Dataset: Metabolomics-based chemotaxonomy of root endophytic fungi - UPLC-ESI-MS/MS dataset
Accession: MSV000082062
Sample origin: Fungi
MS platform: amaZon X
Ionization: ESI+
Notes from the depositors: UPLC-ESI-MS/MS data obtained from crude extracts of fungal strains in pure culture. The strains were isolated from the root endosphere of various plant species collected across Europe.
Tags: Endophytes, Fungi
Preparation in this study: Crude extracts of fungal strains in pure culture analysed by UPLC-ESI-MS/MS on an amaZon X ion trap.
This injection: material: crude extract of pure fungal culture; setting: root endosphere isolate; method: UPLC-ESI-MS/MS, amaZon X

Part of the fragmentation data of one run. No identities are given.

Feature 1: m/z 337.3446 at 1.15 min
115.1095	37
143.0765	248
144.0531	37
189.0323	771
190.0594	75
203.0318	48
205.1097	999
206.0707	180
221.0477	160
222.0782	27
231.0468	254
232.0660	41
249.0578	331
250.0362	68
267.0541	866
268.1096	90
319.1192	22

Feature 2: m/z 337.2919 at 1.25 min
115.1048	43
143.0887	226
144.0629	46
189.0357	717
190.0140	116
203.0477	32
205.1225	999
206.1449	183
221.0910	161
222.0998	26
231.0551	230
231.9952	27
249.0213	309
250.0439	63
267.0568	859
268.0718	172
319.1356	23

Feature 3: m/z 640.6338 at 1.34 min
186.2056	72
187.1348	39
196.0978	999
197.1173	231
214.1134	431
215.0945	93
268.0809	47
303.9301	51
305.2407	41
310.1789	57
319.0842	36
322.0218	33
360.2311	50
398.9952	33
427.1549	291
428.2253	145
445.1826	29
527.1872	267
528.2537	53
565.1487	45
566.0844	36
578.0001	76
579.2665	43
582.9208	55
592.8055	30
593.7172	47
594.9544	46
596.0992	61
597.1094	31
607.2719	40
612.3358	115
613.2616	50
621.0051	65
622.1528	28
622.8143	26
632.3044	43

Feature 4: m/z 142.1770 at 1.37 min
110.0535	175
113.8444	606
124.0530	999

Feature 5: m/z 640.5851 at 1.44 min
186.1104	47
187.2278	36
196.1284	999
197.1501	141
197.9619	37
214.1221	704
215.0578	63
304.3508	72
316.1158	37
427.1942	401
428.1976	51
445.2558	76
446.0235	34
527.2539	301
527.4058	82
528.2480	62
529.2721	75
565.6469	40
576.0548	54
592.8644	48
593.7811	54
594.1819	37
594.7422	47
597.6781	46
599.3350	37
612.3556	245
613.2330	111
615.7301	49
616.8344	50
617.7717	35
620.2316	56
622.6379	38
623.0296	59
623.2468	57
623.7988	38
624.1593	41

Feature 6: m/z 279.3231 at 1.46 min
109.0217	59
135.1402	111
154.9906	144
160.0524	60
166.9027	88
169.0842	71
173.1331	127
177.1275	194
179.9892	202
183.9279	198
202.1469	90
204.8457	284
206.0354	89
208.0845	108
209.0992	118
211.0594	92
214.0843	132
215.2094	103
216.0216	102
219.0120	999
219.2373	127
220.0053	293
225.1786	65
225.9327	152
227.9626	79
233.0557	293
233.9904	247
238.8493	238
243.2219	207
245.2064	158
248.1158	74
252.9595	140
259.8799	70
260.0863	125
261.1039	240
263.1997	214

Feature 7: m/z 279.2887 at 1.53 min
107.9590	161
121.1557	223
133.1158	135
135.1177	103
148.9749	237
153.0325	178
161.0353	143
165.0116	153
166.9857	168
168.0422	323
179.0275	438
180.0216	323
184.1148	147
189.1783	145
193.0841	152
198.0217	173
201.2409	175
203.1156	133
208.0854	318
209.0606	137
217.1467	235
218.9772	999
219.9489	130
227.0529	121
229.1786	107
231.0843	313
234.9276	130
244.1468	352
245.1699	137
254.9847	157
255.1815	312
257.0531	177
260.1488	360
261.0423	557
263.1449	135
273.9594	108

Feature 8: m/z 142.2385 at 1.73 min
113.9758	83
123.0218	999
124.1751	266
125.0523	88

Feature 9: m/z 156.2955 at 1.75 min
124.0156	999
125.0574	55
137.9280	290
138.8639	112

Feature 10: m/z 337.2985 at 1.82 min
115.1029	67
143.0676	303
189.0479	742
190.0762	76
193.0613	23
203.0922	33
205.0858	982
206.0702	196
221.0851	188
222.0847	42
231.0330	287
232.0618	51
249.0428	310
250.0792	67
267.0670	999
268.0323	131
319.1009	32

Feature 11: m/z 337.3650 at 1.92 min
115.0969	62
143.0987	288
144.1038	27
189.0366	735
190.0635	76
203.1159	44
205.1085	999
206.0834	180
221.0763	146
231.0624	282
232.0592	48
249.0588	319
250.0413	63
266.2283	31
267.0694	846
268.0739	129

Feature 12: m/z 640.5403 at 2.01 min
186.0730	114
196.1129	999
197.1092	84
198.1468	30
214.1323	410
313.8458	38
314.1888	77
360.8972	44
402.7095	59
427.2144	266
428.1062	46
428.3113	44
482.3089	36
513.1156	56
522.8033	46
527.2969	442
527.7855	41
528.3359	104
547.6705	45
566.5217	49
577.9507	39
593.5531	73
594.5629	44
594.7751	41
610.3085	30
612.0602	37
612.2438	125
612.3944	50
619.4008	35
622.0038	52
622.2021	39
622.5519	34
622.9791	68
629.5842	31
631.3029	49
634.9051	37

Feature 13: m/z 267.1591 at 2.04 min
124.8655	43
137.0847	28
143.0680	452
146.1324	21
155.0530	29
161.1778	25
189.0110	999
189.9854	123
193.0531	56
203.0279	48
205.0920	738
205.8746	26
206.0707	31
220.1433	79
221.0700	170
222.1280	38
223.1676	21
231.0147	75
233.2093	31
247.3131	22
248.0388	77
249.0086	241
249.2347	25
250.1375	65
251.1446	23
256.1498	32

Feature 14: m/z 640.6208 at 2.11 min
196.1355	999
197.2265	43
214.1407	464
215.0131	97
304.0257	41
310.0530	38
315.1114	41
359.0135	51
427.3020	322
428.2425	141
444.0216	42
445.2317	46
512.4285	36
526.9058	34
527.2784	336
528.2448	153
555.3657	46
567.0840	41
570.8972	42
578.0938	97
592.3976	44
593.7000	101
595.2197	156
595.7258	88
607.9936	41
611.9642	97
612.2681	128
612.3885	42
613.3137	40
615.7625	97
618.8588	37
621.8633	43
622.5528	55
623.1748	71
624.1774	63
625.0218	34

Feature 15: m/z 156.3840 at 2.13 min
123.9531	999
124.2008	142
124.5006	90
137.8242	28
142.1649	843

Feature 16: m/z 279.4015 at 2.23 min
105.0013	129
107.0952	48
131.1235	165
135.1777	59
144.9610	52
148.9669	189
158.0219	46
159.0559	146
165.2087	67
166.9962	224
169.1155	57
173.0136	102
179.9865	111
181.9908	92
200.9427	453
205.2093	68
207.0844	78
215.0919	169
217.1467	55
218.9735	999
220.0324	183
234.0842	116
235.0084	78
236.2885	138
237.1924	56
239.8179	409
245.1426	202
248.8725	95
249.9593	62
250.3069	50
251.1662	338
258.2406	57
261.0533	189
263.2811	206
274.8032	52
277.8024	68

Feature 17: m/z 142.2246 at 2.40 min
109.9912	999
114.9582	148

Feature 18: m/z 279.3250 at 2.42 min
109.1151	112
123.1174	149
128.9595	186
132.1158	98
135.1470	138
148.9792	409
150.0526	89
157.9904	119
163.1776	74
167.0540	247
174.9679	119
180.0412	317
191.0218	99
192.0219	169
193.8731	87
195.1168	222
200.9920	128
201.8656	82
202.2125	85
216.8664	200
218.1792	106
219.0279	999
220.0570	557
233.2092	130
234.8864	249
235.2157	119
235.8386	165
244.1154	129
245.1556	135
250.1710	79
251.1473	135
260.0177	199
260.8345	174
261.1319	109
262.1079	88
263.2045	157

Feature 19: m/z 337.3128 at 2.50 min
115.0859	56
143.0896	295
189.0479	889
190.0456	117
202.9959	22
205.0738	999
206.1143	161
221.0530	174
222.1136	35
231.0274	240
232.0846	41
249.0511	340
250.0430	67
267.0264	871
268.0614	151
319.0130	46

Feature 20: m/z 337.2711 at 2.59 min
115.0745	86
143.0849	291
144.0835	32
189.0251	766
190.0387	102
193.1348	21
203.1185	49
205.0859	999
206.0867	197
221.1263	157
222.1135	38
231.0641	288
232.1103	54
249.0639	368
250.0498	61
267.0531	809
268.0684	169
319.2328	21

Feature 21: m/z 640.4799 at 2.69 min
196.1406	999
197.1228	103
214.1085	401
215.1003	97
302.9833	73
305.1199	207
349.2720	46
359.1332	868
360.1575	49
377.0854	50
426.8829	46
427.1693	197
427.3135	49
444.8033	89
500.2413	60
527.2173	341
527.3491	66
528.0312	62
528.2356	78
556.9662	53
558.7169	59
561.1205	57
577.9472	91
580.8354	72
590.4296	90
593.8427	109
596.4954	72
609.9384	67
611.8850	63
612.2144	86
612.3885	52
613.9381	55
615.9090	65
621.1856	97
621.8157	77
633.7114	64

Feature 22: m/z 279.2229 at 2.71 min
113.9311	125
123.1200	267
132.1159	176
134.9834	286
147.9588	214
148.9589	182
149.1683	244
174.1307	248
180.0438	330
185.2092	266
191.0844	169
192.0839	243
193.0695	249
195.0842	217
201.0988	365
207.0219	341
208.1466	155
209.0155	384
214.9807	139
215.9701	286
216.8971	290
218.0219	196
218.9524	999
219.9332	331
220.0948	155
220.8907	316
226.2605	199
235.0522	221
244.1782	199
245.1886	467
251.7719	231
260.0182	406
261.1503	705
261.9692	219
263.0184	284
263.1613	176

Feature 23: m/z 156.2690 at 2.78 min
101.0702	178
114.1462	78
124.0592	999
144.9859	75

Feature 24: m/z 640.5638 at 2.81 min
196.1375	999
197.1071	105
214.0844	439
215.0901	51
302.9835	39
305.0232	47
314.0765	65
359.1049	318
417.1780	52
426.2810	65
427.1471	122
427.3712	57
428.2948	71
444.7607	38
445.1582	70
527.3278	332
528.2689	94
533.4280	50
566.3032	40
578.5864	57
579.0469	43
587.9595	37
594.8376	68
595.1212	63
601.9910	38
602.1995	41
604.0570	60
604.8036	57
606.1661	72
607.9595	43
612.2540	228
613.6479	41
616.0596	44
622.0740	85
630.8442	65
631.8564	90

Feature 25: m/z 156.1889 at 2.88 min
109.0526	317
113.9904	511
124.0854	999
141.9868	41
142.1800	315
148.9271	123

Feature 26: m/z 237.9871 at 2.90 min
118.0893	54
119.0920	32
121.0840	21
133.0578	70
135.9776	59
176.1466	64
192.1397	113
192.8944	39
193.0589	23
206.0620	999
206.9120	151
207.1417	99
208.8592	62
213.9340	40
218.1665	91
220.0412	73

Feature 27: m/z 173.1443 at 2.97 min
107.0531	197
131.0603	500
142.1047	26
148.9909	326
155.0681	999

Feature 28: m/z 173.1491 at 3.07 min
111.0844	416
126.8975	642
129.0968	987
130.0523	494
130.9501	694
131.8959	397
140.9727	590
142.0435	878
143.0479	145
148.9307	642
153.0731	567
155.1662	999
156.8659	656

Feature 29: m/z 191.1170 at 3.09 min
115.0219	40
117.0846	50
135.0841	31
135.9726	39
143.0691	683
144.0422	62
144.9271	22
162.0519	23
166.9593	71
173.0194	999
173.8844	223

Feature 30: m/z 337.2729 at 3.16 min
115.0817	45
143.0758	245
144.0905	34
189.0852	661
190.0502	115
203.0173	26
205.1041	999
206.1090	135
221.0772	118
222.0452	29
231.0680	184
232.0993	46
249.0670	258
249.9894	40
267.0456	893
268.0820	119

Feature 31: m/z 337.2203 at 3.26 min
115.0914	43
143.0590	235
144.0789	35
189.0393	715
190.0438	88
193.0093	21
205.0973	999
206.1093	135
221.1011	150
222.0558	22
231.0687	215
232.0777	40
249.0462	263
250.0916	45
267.0700	756
268.0119	140
318.9914	22

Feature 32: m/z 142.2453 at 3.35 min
120.0478	999
124.0211	347
125.0458	524
125.9576	277
129.8917	138

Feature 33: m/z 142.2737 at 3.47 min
114.1192	483
122.9908	490
124.1154	314
125.0021	999

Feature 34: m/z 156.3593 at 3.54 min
100.9474	547
113.8360	299
114.1671	34
124.1398	999
137.2405	216
138.0206	96

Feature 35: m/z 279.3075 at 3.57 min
105.1016	91
114.1157	139
125.0527	233
146.9950	292
149.0237	222
157.9388	206
164.9668	240
166.9905	134
169.1156	74
175.9281	110
177.0839	142
180.1100	211
188.9272	89
200.9988	247
205.9281	158
207.9898	367
209.0845	144
218.9882	999
220.0349	494
223.1821	88
225.1159	165
233.0362	443
234.1451	154
234.9918	652
238.2404	76
238.8030	190
240.2767	104
245.1454	222
250.0216	70
250.7599	439
251.1566	102
252.8022	68
258.9447	241
260.2141	110
261.0677	656
262.0368	70

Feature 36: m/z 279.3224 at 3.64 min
121.1435	339
135.1468	185
147.0777	342
149.0268	196
157.1015	207
157.9591	256
163.0873	102
166.9546	108
179.9319	132
184.9626	164
189.9645	128
194.2401	176
206.0533	127
206.9901	128
208.0647	207
215.0244	317
216.9601	200
219.0287	999
220.0094	884
225.1469	135
229.0529	110
229.9280	181
232.9592	108
233.1515	116
234.0844	133
234.9514	196
235.8189	330
237.0367	347
243.1128	539
245.0532	177
252.8027	162
254.9287	125
260.1333	122
260.9584	106
262.0729	127
273.8029	99

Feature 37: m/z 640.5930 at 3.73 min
196.1157	999
197.1534	158
214.0737	362
215.0966	59
334.3344	53
399.1700	112
427.2920	188
429.2197	43
431.8354	53
445.2611	48
511.6220	49
527.2067	377
528.2152	47
529.3340	90
575.9130	74
577.1163	82
578.1230	122
580.1467	42
585.9489	44
592.9738	100
593.6959	46
594.7698	101
598.0217	69
600.5844	48
612.2783	225
617.2094	107
618.8656	45
620.3193	49
620.8265	63
621.1369	72
622.1068	57
622.5880	87
622.9158	47
623.1940	60
630.4207	51
638.0234	47

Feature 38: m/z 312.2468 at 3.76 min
109.0992	158
127.1156	68
137.0220	131
145.0535	362
170.0530	62
177.0457	999
178.8962	80
181.1599	199
187.9528	148
188.1375	60
188.9899	87
199.0216	61
201.2514	80
204.9595	68
205.1826	114
206.8084	71
222.9797	159
239.1782	59
247.8661	84
248.8665	67
252.0082	91
253.0916	126
255.9621	139
266.9280	181
269.8033	120
270.9276	81
279.9686	125
284.9841	151
287.8658	61
292.8033	96
293.0569	294
295.0622	224
295.6820	69
297.1461	68
304.1469	198
310.7402	115

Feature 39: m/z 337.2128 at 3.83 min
115.0973	56
143.0743	309
144.1049	25
189.0446	711
190.0240	78
203.0688	65
205.0677	999
206.1035	162
221.0781	152
222.0517	36
231.0579	283
232.0106	55
249.0705	334
250.0619	42
267.0347	770
268.0126	100
268.1364	21

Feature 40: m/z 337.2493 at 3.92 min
115.1074	30
143.0785	261
144.0733	41
189.0480	750
190.0600	90
193.0902	39
203.0388	43
205.0934	999
206.0862	173
221.0513	128
222.0991	42
231.0792	252
232.0826	30
249.0648	331
250.0724	63
267.0501	850
268.0663	98
291.1622	26
293.0011	21
319.1168	34
